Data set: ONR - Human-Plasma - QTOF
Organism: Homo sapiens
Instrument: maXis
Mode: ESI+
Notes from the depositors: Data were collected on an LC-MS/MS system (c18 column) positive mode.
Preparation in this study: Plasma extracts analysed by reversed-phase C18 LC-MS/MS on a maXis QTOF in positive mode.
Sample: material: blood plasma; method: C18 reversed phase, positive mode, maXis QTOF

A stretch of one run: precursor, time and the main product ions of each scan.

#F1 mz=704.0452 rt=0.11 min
582.015	5
602.022	21
644.009	100
645.013	16
685.974	5

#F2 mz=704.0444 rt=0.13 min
602.029	13
622.032	7
644.011	100
645.013	20

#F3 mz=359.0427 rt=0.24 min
126.973	8
132.003	19
146.018	14
160.035	7
175.045	5
189.059	7
199.990	32
204.024	32
226.006	6
243.033	6
255.032	26
257.048	20
269.048	100
270.051	9
271.064	4
283.027	4
287.059	6
301.038	46
315.050	9
359.042	67

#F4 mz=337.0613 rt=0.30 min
120.004	4
132.003	40
134.019	5
138.051	14
146.017	36
160.034	7
169.032	8
175.046	28
178.009	25
182.040	9
187.044	3
189.058	4
190.007	5
191.077	5
203.041	3
203.076	30
204.024	64
205.028	4
206.980	3
217.057	12
221.052	8
221.086	5
231.058	10
233.051	18
235.066	8
247.066	7
261.046	11
271.053	5
279.056	61
280.058	7
289.060	5
317.054	6
337.061	100

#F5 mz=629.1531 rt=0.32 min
160.060	5
169.034	18
191.014	4
204.026	6
213.002	5
258.981	6
293.099	9
315.078	14
331.044	10
332.012	5
337.061	100
338.060	9
375.013	20
393.023	16

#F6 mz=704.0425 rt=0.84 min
287.244	4
602.031	9
644.011	100
645.014	15

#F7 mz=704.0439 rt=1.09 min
132.989	4
602.024	14
603.033	5
622.027	4
644.011	100
645.013	13

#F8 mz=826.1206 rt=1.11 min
188.070	36
189.073	4
205.096	13
622.029	100
623.029	16

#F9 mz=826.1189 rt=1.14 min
188.070	31
205.097	13
622.029	100
623.031	16

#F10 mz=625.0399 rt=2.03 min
477.990	4
540.006	11
622.029	100
623.031	18

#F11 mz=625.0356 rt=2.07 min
540.007	11
622.029	100
623.032	18

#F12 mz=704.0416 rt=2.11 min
602.023	20
644.012	100
645.022	10
685.973	5

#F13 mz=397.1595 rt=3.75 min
115.959	1
234.147	1
361.184	9
362.190	2
397.160	100

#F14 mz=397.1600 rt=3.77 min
250.179	1
361.183	8
362.184	2
397.159	100

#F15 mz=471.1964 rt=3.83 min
97.027	1
108.043	2
156.011	1
156.076	6
218.020	1
229.090	1
254.103	1
259.112	1
311.080	1
323.090	1
353.089	2
435.222	12
436.227	3
471.197	100

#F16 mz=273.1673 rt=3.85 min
158.928	5
197.011	4
271.150	21
273.167	100

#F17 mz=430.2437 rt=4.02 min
99.043	5
102.093	9
115.037	9
123.118	14
159.063	25
160.068	6
216.123	100
217.127	15
220.036	6
246.180	7
428.265	7
430.241	7

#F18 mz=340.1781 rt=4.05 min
80.949	86
89.059	100
149.132	87

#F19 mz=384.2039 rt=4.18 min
295.192	5
313.212	9
381.696	10
384.204	100

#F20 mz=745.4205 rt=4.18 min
745.421	100

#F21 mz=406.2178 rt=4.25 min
123.116	12
246.181	30
404.224	6
406.218	100

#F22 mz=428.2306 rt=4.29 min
89.060	4
133.086	3
277.097	2
425.224	2
425.724	6
426.241	2
428.230	100

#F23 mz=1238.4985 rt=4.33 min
244.091	12
344.119	9
373.134	9
382.172	23
430.153	11
473.161	7
497.201	36
498.200	9
499.209	10
593.232	7
594.217	11
611.243	22
612.235	14
628.255	9
695.263	7
722.279	9
723.260	16
740.284	100
741.285	47
742.307	17
743.308	7
851.322	8
852.301	17
853.300	14
869.331	39
870.324	19
909.327	16
910.346	9
926.351	41
927.354	17
1045.417	7
1046.422	7
1073.415	45
1074.411	22
1075.426	9
1221.497	7

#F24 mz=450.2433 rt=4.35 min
89.059	2
144.075	3
177.114	2
233.070	2
375.197	2
425.220	3
447.238	4
447.734	5
448.229	3
450.242	100

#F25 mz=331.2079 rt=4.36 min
81.071	1
123.118	1
131.005	1
178.892	1
203.065	1
227.087	1
227.118	2
238.084	1
255.112	11
263.062	1
283.105	1
302.172	2
329.194	4
331.208	100

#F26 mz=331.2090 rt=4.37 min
109.101	1
187.087	1
210.092	3
227.083	1
227.120	4
238.085	1
240.096	1
241.097	1
242.102	1
255.112	11
256.117	2
283.105	3
301.120	2
329.192	7
331.209	100

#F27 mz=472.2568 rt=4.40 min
133.084	3
142.937	2
144.081	2
162.090	5
229.074	2
277.096	2
308.226	2
469.248	6
469.750	5
470.243	2
472.256	100

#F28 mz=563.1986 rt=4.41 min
527.226	6
528.240	2
529.214	3
563.201	100

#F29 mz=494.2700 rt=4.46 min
320.130	6
332.222	19
350.232	5
355.045	6
367.049	5
450.238	5
454.190	8
455.180	8
464.264	8
491.159	100
492.159	34
492.297	5
494.269	73

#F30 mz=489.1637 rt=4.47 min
89.058	3
129.054	3
164.923	4
333.061	5
355.041	4
367.039	4
385.054	4
453.186	9
455.183	3
489.162	100

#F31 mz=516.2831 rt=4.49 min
89.061	2
133.083	2
165.093	1
342.125	2
385.042	1
513.274	3
516.283	100

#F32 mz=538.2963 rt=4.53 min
131.003	2
177.114	2
250.179	2
345.240	4
363.252	6
433.109	2
535.288	3
538.296	100

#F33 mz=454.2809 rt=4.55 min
135.000	4
246.043	4
272.204	6
290.211	66
291.216	13
308.220	11
436.269	22
437.272	8
454.282	100

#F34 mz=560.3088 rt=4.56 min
89.061	1
387.215	3
388.217	1
557.298	3
557.801	2
558.314	1
560.309	100

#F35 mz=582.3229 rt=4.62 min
89.060	5
522.276	15
558.020	9
579.295	5
580.340	8
582.323	100

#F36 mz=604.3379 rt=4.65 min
80.946	5
604.336	100

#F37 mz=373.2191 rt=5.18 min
80.947	5
199.143	7
229.923	5
247.937	6
373.222	100

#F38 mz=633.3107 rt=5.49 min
96.992	6
181.011	7
199.020	37
281.245	100
282.248	14
299.139	31
300.139	13
317.115	6
382.316	7
400.321	5
427.153	8
457.277	74
458.279	27
633.310	18

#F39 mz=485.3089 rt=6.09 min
82.944	5
483.296	20
485.309	100

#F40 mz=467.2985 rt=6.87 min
194.935	3
465.283	16
467.297	100
